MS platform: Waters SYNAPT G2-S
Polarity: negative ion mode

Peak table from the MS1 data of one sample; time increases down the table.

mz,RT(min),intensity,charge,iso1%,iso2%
680.229,7.75,1.7e3,-,-,-
288.619,7.75,1.5e3,2,34,-
493.223,7.75,1.0e3,-,-,-
437.215,7.75,1.0e3,-,-,-
478.278,7.75,9.9e2,-,-,-
835.526,7.75,9.0e2,-,-,-
211.134,7.75,6.6e2,-,-,-
713.311,7.75,6.1e2,-,-,-
674.214,7.75,4.2e2,-,-,-
623.342,7.75,4.0e2,-,-,-
527.267,7.77,2.3e3,1,25,-
465.320,7.77,1.4e3,-,-,-
374.200,7.77,9.9e2,-,-,-
549.249,7.77,7.0e2,-,-,-
533.310,7.77,6.7e2,-,-,-
543.301,7.77,6.3e2,-,-,-
305.181,7.77,5.6e2,-,-,-
809.184,7.77,5.0e2,-,-,-
768.539,7.77,4.7e2,-,-,-
550.253,7.77,4.1e2,-,-,-
613.301,7.79,3.5e3,1,35,-
335.222,7.79,3.3e3,-,-,-
850.557,7.79,2.9e3,-,-,-
248.960,7.79,2.5e3,-,-,-
235.134,7.79,2.2e3,1,13,-
647.377,7.79,1.7e3,-,-,-
856.593,7.79,3.9e2,-,-,-
661.356,7.80,3.2e3,-,-,-
112.986,7.80,3.2e3,-,-,-
830.587,7.80,3.1e3,-,-,-
854.586,7.80,2.0e3,-,-,-
393.264,7.80,1.1e3,-,-,-
729.342,7.80,9.0e2,-,-,-
261.113,7.80,6.4e2,-,-,-
310.931,7.80,5.9e2,-,-,-
898.476,7.80,5.3e2,-,-,-
663.368,7.80,4.9e2,-,-,-
249.078,7.80,4.3e2,-,-,-
520.908,7.80,3.8e2,-,-,-
485.290,7.82,1.8e3,-,-,-
478.316,7.82,1.4e3,-,-,-
404.246,7.82,7.2e2,-,-,-
337.126,7.84,2.8e3,-,-,-
609.224,7.84,2.7e3,-,-,-
72.993,7.84,1.4e3,-,-,-
397.204,7.84,4.4e2,-,-,-
811.532,7.86,3.8e3,1,46,-
501.282,7.86,2.1e3,1,29,-
519.291,7.86,1.5e3,-,-,-
408.172,7.86,1.5e3,-,-,-
393.227,7.86,1.2e3,-,-,-
517.316,7.86,1.1e3,-,-,-
783.497,7.86,1.0e3,1,56,-
662.325,7.86,7.7e2,-,-,-
898.490,7.86,5.5e2,-,-,-
899.489,7.86,5.2e2,-,-,-
503.267,7.87,3.7e3,-,-,-
443.256,7.87,2.2e3,-,-,-
315.196,7.87,2.2e3,-,-,-
854.522,7.87,1.9e3,-,-,-
389.269,7.87,1.7e3,-,-,-
402.229,7.87,1.3e3,-,-,-
267.114,7.87,1.2e3,-,-,-
515.288,7.87,1.0e3,-,-,-
445.252,7.87,9.4e2,-,-,-
551.265,7.87,8.3e2,-,-,-
1193.865,7.87,7.9e2,-,-,-
480.277,7.87,6.2e2,-,-,-
357.143,7.87,5.7e2,-,-,-
900.501,7.87,5.6e2,-,-,-
237.116,7.87,4.9e2,-,-,-
570.269,7.87,4.9e2,-,-,-
351.183,7.87,4.3e2,-,-,-
403.247,7.90,3.3e3,-,-,-
329.233,7.90,3.3e3,-,-,-
537.237,7.90,3.2e3,-,-,-
451.269,7.90,2.1e3,1,30,-
570.342,7.90,1.8e3,-,-,-
529.281,7.90,1.7e3,-,-,-
244.137,7.90,1.1e3,-,-,-
741.198,7.90,8.1e2,-,-,-
591.315,7.90,7.2e2,-,-,-
539.296,7.92,2.8e3,-,-,-
203.064,7.92,9.3e2,-,-,-
263.131,7.92,8.1e2,-,-,-
305.178,7.92,6.1e2,-,-,-
588.327,7.92,5.6e2,-,-,-
774.527,7.92,4.9e2,-,-,-
349.201,7.94,1.7e3,-,-,-
327.218,7.94,1.1e3,-,-,-
568.263,7.94,7.8e2,-,-,-
353.173,7.94,4.8e2,-,-,-
633.364,7.94,4.5e2,-,-,-
957.501,7.95,2.8e3,1,64,-
647.340,7.95,1.9e3,1,36,-
492.278,7.95,1.4e3,-,-,-
513.287,7.95,1.3e3,-,-,-
316.947,7.95,1.3e3,-,-,-
497.276,7.95,6.6e2,-,-,-
571.267,7.95,5.3e2,-,-,-
452.920,7.95,5.1e2,-,-,-
715.327,7.95,4.9e2,-,-,-
378.918,7.95,4.8e2,-,-,-
310.931,7.95,4.6e2,-,-,-
503.329,7.97,1.4e3,-,-,-
395.207,7.97,9.4e2,-,-,-
684.207,7.97,8.8e2,-,-,-
384.935,7.97,8.2e2,-,-,-
792.528,7.97,6.2e2,-,-,-
405.137,7.97,3.7e2,-,-,-
594.239,7.99,1.2e3,-,-,-
535.374,7.99,1.1e3,-,-,-
279.124,7.99,9.9e2,-,-,-
191.075,7.99,9.5e2,-,-,-
185.075,7.99,7.9e2,-,-,-
489.216,7.99,6.5e2,-,-,-
299.143,7.99,5.9e2,-,-,-
675.895,7.99,5.2e2,-,-,-
261.112,7.99,4.9e2,-,-,-
554.345,7.99,4.7e2,-,-,-
594.280,7.99,3.8e2,-,-,-
566.344,7.99,3.8e2,-,-,-
811.533,8.00,3.9e3,1,50,-
315.136,8.00,3.6e3,-,-,-
463.222,8.00,3.5e3,-,-,-
677.212,8.00,3.3e3,-,-,-
149.061,8.00,2.6e3,-,-,-
535.221,8.00,2.4e3,-,-,-
902.505,8.00,1.6e3,1,85,-
465.220,8.00,1.4e3,-,-,-
485.289,8.00,1.1e3,-,-,-
603.208,8.00,1.1e3,-,-,-
970.492,8.00,1.1e3,-,-,-
1164.831,8.00,9.4e2,-,-,-
387.254,8.00,6.9e2,-,-,-
538.319,8.02,1.7e3,1,31,-
623.341,8.02,7.4e2,-,-,-
857.508,8.02,7.4e2,-,-,-
619.287,8.02,5.8e2,-,-,-
227.129,8.02,5.7e2,-,-,-
407.153,8.02,5.5e2,-,-,-
533.310,8.02,4.1e2,-,-,-
267.114,8.04,3.8e3,-,-,-
499.305,8.04,1.9e3,-,-,-
253.145,8.04,7.5e2,-,-,-
298.616,8.04,5.6e2,-,-,-
281.139,8.04,4.5e2,-,-,-
848.537,8.04,3.9e2,-,-,-
473.325,8.06,3.6e3,-,-,-
353.232,8.06,3.0e3,1,19,-
400.216,8.06,2.3e3,-,-,-
496.272,8.06,1.5e3,-,-,-
421.219,8.06,8.5e2,-,-,-
952.585,8.06,8.5e2,-,-,-
752.194,8.06,7.7e2,-,-,-
541.313,8.06,7.5e2,-,-,-
583.286,8.08,2.9e3,-,-,-
241.144,8.08,1.9e3,-,-,-
645.324,8.08,1.7e3,-,-,-
531.290,8.08,1.6e3,-,-,-
361.166,8.08,7.8e2,-,-,-
918.536,8.08,6.0e2,1,61,-
818.556,8.08,4.4e2,-,-,-
483.150,8.08,4.0e2,-,-,-
193.087,8.10,2.3e3,-,-,-
487.305,8.10,1.9e3,1,28,-
350.197,8.10,1.3e3,-,-,-
337.163,8.10,9.9e2,-,-,-
555.289,8.10,7.9e2,-,-,-
872.556,8.10,7.3e2,1,35,-
249.152,8.10,6.4e2,-,-,-
207.102,8.10,5.2e2,-,-,-
513.276,8.10,5.1e2,-,-,-
177.050,8.10,4.5e2,-,-,-
892.527,8.10,4.4e2,-,-,-
337.118,8.12,2.5e3,-,-,-
333.207,8.12,2.2e3,-,-,-
540.332,8.12,1.6e3,-,-,-
858.519,8.12,9.3e2,-,-,-
419.204,8.12,7.2e2,-,-,-
405.104,8.12,5.4e2,-,-,-
966.464,8.12,4.7e2,-,-,-
377.232,8.12,4.0e2,-,-,-
828.571,8.14,3.6e3,1,45,-
381.264,8.14,2.7e3,-,-,-
825.545,8.14,1.9e3,-,-,-
878.586,8.14,1.4e3,-,-,-
792.543,8.14,1.4e3,-,-,-
898.479,8.14,9.8e2,1,53,-
612.328,8.14,8.0e2,1,43,-
476.277,8.14,7.6e2,-,-,-
938.532,8.14,5.9e2,1,62,-
918.545,8.14,5.1e2,1,71,-
331.191,8.14,5.1e2,-,-,-
774.523,8.14,5.0e2,-,-,-
473.092,8.14,4.5e2,-,-,-
904.583,8.14,4.2e2,-,-,-
149.061,8.15,1.9e3,-,-,-
265.144,8.15,1.7e3,-,-,-
595.244,8.15,1.0e3,-,-,-
